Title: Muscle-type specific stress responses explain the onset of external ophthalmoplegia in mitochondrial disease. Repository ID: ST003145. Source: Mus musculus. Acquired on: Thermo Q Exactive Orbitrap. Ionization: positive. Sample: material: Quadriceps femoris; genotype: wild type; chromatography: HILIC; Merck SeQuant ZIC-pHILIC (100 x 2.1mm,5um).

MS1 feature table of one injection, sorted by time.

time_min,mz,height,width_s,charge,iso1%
6.25,62.037,1.2e6,16,-,-
6.25,156.138,8.3e5,27,-,-
6.25,61.028,4.4e5,9,-,-
6.25,173.129,3.6e5,14,-,-
6.25,63.044,3.6e5,13,-,-
6.25,273.167,3.0e5,9,-,-
6.25,282.030,2.8e5,10,-,-
6.25,73.016,9.4e4,13,-,-
6.27,176.066,1.5e6,16,-,-
6.27,61.053,4.7e5,6,-,-
6.27,61.042,4.3e5,8,-,-
6.27,306.264,1.9e5,14,-,-
6.29,205.121,1.1e6,20,-,-
6.29,74.071,2.6e5,9,-,-
6.29,261.127,2.6e5,12,-,-
6.31,132.108,6.9e5,6,-,-
6.31,204.102,5.6e5,9,-,-
6.31,329.142,3.9e5,8,-,-
6.31,129.066,3.8e5,13,-,-
6.33,174.014,5.0e5,13,-,-
6.33,120.102,5.0e5,14,-,-
6.33,132.142,2.3e5,9,-,-
6.35,132.107,7.9e5,14,-,-
6.35,132.097,7.5e5,13,-,-
6.35,134.106,5.2e5,15,-,-
6.35,133.099,4.3e5,16,-,-
6.35,138.066,4.1e5,9,-,-
6.35,130.159,3.2e5,12,-,-
6.37,59.073,1.7e6,7,-,-
6.39,381.085,1.4e6,20,-,-
6.39,130.050,8.0e5,13,-,-
6.41,216.058,1.2e6,21,-,-
6.41,144.138,8.8e5,24,-,-
6.43,58.064,1.1e6,23,-,-
6.43,84.081,2.5e5,12,-,-
6.45,204.105,1.8e6,6,-,-
6.45,203.811,7.4e5,8,-,-
6.45,204.084,6.0e5,17,-,-
6.45,91.687,2.9e5,15,-,-
6.47,204.043,2.5e6,14,-,-
6.47,407.239,1.1e6,16,-,-
6.47,60.081,1.1e6,12,-,-
6.47,203.889,8.2e5,16,-,-
6.47,403.067,4.3e5,17,-,-
6.47,326.254,3.3e5,16,-,-
6.49,203.892,6.9e5,16,-,-
6.51,187.058,5.3e5,14,-,-
6.52,100.112,1.2e6,13,-,-
6.52,203.813,1.2e6,14,-,-
6.52,204.356,7.3e5,20,-,-
6.54,204.437,6.6e5,12,-,-
6.56,204.434,1.2e6,19,-,-
6.56,59.072,7.1e5,17,-,-
6.56,234.918,3.6e5,14,-,-
6.56,167.031,2.9e5,6,-,-
6.58,204.144,2.0e6,6,-,-
6.58,204.152,1.8e6,21,-,-
6.58,102.091,1.3e6,16,-,-
6.58,204.097,1.2e6,20,-,-
6.58,204.206,6.1e5,24,-,-
6.58,360.107,3.5e5,7,-,-
6.60,145.050,1.6e6,20,-,-
6.60,203.816,6.3e5,7,-,-
6.60,204.162,6.2e5,19,-,-
6.62,204.048,1.2e6,12,-,-
6.62,195.123,5.8e5,24,-,-
6.62,158.154,2.9e5,29,-,-
6.64,144.928,2.4e6,36,-,-
6.64,328.160,5.4e5,15,-,-
6.64,162.112,3.5e5,16,-,-
6.66,204.158,5.5e5,8,-,-
6.68,204.102,6.7e5,13,-,-
6.68,242.158,4.2e5,43,-,-
6.70,145.050,8.5e5,5,-,-
6.70,178.108,2.7e5,16,-,-
6.70,384.296,1.9e5,7,-,-
6.72,118.082,2.1e6,3,-,-
6.72,141.084,1.6e6,10,-,-
6.72,184.920,6.6e5,22,-,-
6.72,136.097,5.7e5,17,-,-
6.72,128.070,4.3e5,12,-,-
6.72,70.065,2.4e5,10,-,-
6.74,150.089,2.6e6,15,-,-
6.74,118.093,1.2e6,17,-,-
6.74,97.040,1.1e6,9,-,-
6.74,118.077,5.7e5,17,-,-
6.74,88.076,4.9e5,12,-,-
6.74,186.113,4.9e5,8,-,-
6.74,138.066,4.4e5,36,-,-
6.74,141.066,4.2e5,14,-,-
6.74,84.081,4.1e5,13,-,-
6.74,84.911,4.0e5,21,-,-
6.74,141.586,3.5e5,12,-,-
6.74,236.164,3.1e5,29,-,-
6.74,95.060,2.2e5,12,-,-
6.74,90.091,2.1e5,8,-,-
6.74,56.013,1.8e5,9,-,-
6.74,86.909,1.7e5,9,-,-
6.76,72.081,6.4e5,8,-,-
6.76,309.227,4.4e5,12,-,-
6.78,321.202,4.6e5,13,-,-
6.78,133.099,3.2e5,16,-,-
6.78,160.097,2.6e5,15,-,-
6.78,261.121,2.0e5,8,-,-
6.80,216.058,8.5e5,16,-,-
6.80,176.066,5.5e5,14,-,-
6.80,211.069,1.9e5,6,-,-
6.81,189.087,8.8e5,13,-,-
6.81,118.094,8.2e5,12,-,-
6.81,321.153,5.4e5,13,-,-
6.81,136.022,4.4e5,132,-,-
6.81,248.124,3.8e5,7,-,-
6.81,148.060,3.6e5,15,-,-
6.81,282.030,2.0e5,7,-,-
6.81,206.102,2.0e5,10,-,-
6.83,184.064,1.4e6,15,-,-
6.83,118.120,1.2e6,16,-,-
6.83,120.093,8.1e5,14,-,-
6.83,333.167,7.1e5,33,-,-
6.83,229.167,4.4e5,15,-,-
6.83,192.024,4.3e5,10,-,-
6.83,370.234,3.9e5,9,-,-
6.83,212.103,3.1e5,9,-,-
6.83,170.093,2.0e5,13,-,-
6.85,120.091,2.5e6,16,-,-
6.85,118.075,6.0e5,15,-,-
6.85,69.070,4.1e5,14,-,-
6.85,232.032,3.5e5,13,-,-
6.85,236.169,2.7e5,8,-,-
6.87,218.139,2.1e6,15,1,12
6.87,180.061,5.9e5,17,-,-
6.87,118.099,4.8e5,10,-,-
6.87,118.224,4.0e5,9,-,-
6.87,315.158,2.4e5,13,-,-
6.87,132.062,2.3e5,15,-,-
6.89,112.051,9.9e5,14,-,-
6.89,156.042,8.6e5,16,-,-
6.89,132.097,7.9e5,14,-,-
6.89,132.106,5.8e5,12,-,-
6.89,132.110,3.6e5,6,-,-
6.89,222.020,3.3e5,12,-,-
6.89,151.097,2.3e5,17,-,-
6.89,246.033,2.0e5,7,-,-
6.89,134.109,1.9e5,15,-,-
6.91,235.165,2.3e6,13,-,-
6.91,257.147,7.8e5,13,-,-
6.91,134.106,4.5e5,15,-,-
6.91,291.264,4.3e5,13,-,-
6.91,173.129,2.8e5,16,-,-
6.91,162.076,2.2e5,20,-,-
6.91,196.035,2.2e5,9,-,-
6.91,75.100,2.0e5,33,-,-
6.91,392.218,1.9e5,33,-,-
6.93,255.109,2.9e5,19,-,-
6.93,237.169,1.1e5,7,-,-
6.95,222.149,2.6e5,16,-,-
6.95,334.160,2.0e5,8,-,-
6.95,395.153,1.7e5,6,-,-
6.95,229.247,1.6e5,30,-,-
6.97,85.028,3.4e5,13,-,-
6.97,202.992,3.3e5,12,-,-
6.97,166.107,3.2e5,16,-,-
6.97,366.187,3.0e5,7,-,-
6.97,170.970,1.9e5,9,-,-
6.99,400.183,1.2e6,12,1,21
6.99,150.051,2.6e5,6,-,-
6.99,70.065,2.4e5,15,-,-
6.99,221.113,1.9e5,13,-,-
6.99,386.167,1.7e5,8,-,-
7.01,137.040,1.1e6,5,-,-
7.01,72.081,9.9e5,14,-,-
7.01,151.056,2.8e5,15,-,-
7.01,408.149,2.4e5,12,-,-
7.01,175.183,1.8e5,17,-,-
7.01,59.072,1.5e5,16,-,-
7.03,257.074,5.8e5,16,-,-
7.03,293.075,4.1e5,15,-,-
7.05,56.050,5.3e5,9,-,-
7.05,102.055,4.8e5,6,-,-
7.05,314.055,3.0e5,21,-,-
7.05,354.078,2.7e5,17,-,-
7.07,332.097,1.7e6,19,1,17
7.07,150.053,6.6e5,8,-,-
7.07,150.064,4.4e5,17,-,-
7.07,137.003,4.4e5,14,-,-
7.07,102.128,4.1e5,17,-,-
7.07,581.132,4.0e5,13,-,-
7.07,502.157,2.9e5,19,-,-
7.07,375.052,2.3e5,23,-,-
7.07,413.008,2.1e5,22,-,-
7.07,256.165,2.0e5,13,-,-
7.07,291.053,2.0e5,10,-,-
7.07,59.684,1.9e5,6,-,-
7.07,156.175,1.8e5,23,-,-
7.07,133.049,1.8e5,16,-,-
7.07,335.034,1.7e5,9,-,-
7.09,119.035,5.5e5,15,-,-
7.09,178.072,2.9e5,19,-,-
7.09,518.132,1.7e5,23,-,-
7.09,55.029,1.3e5,15,-,-
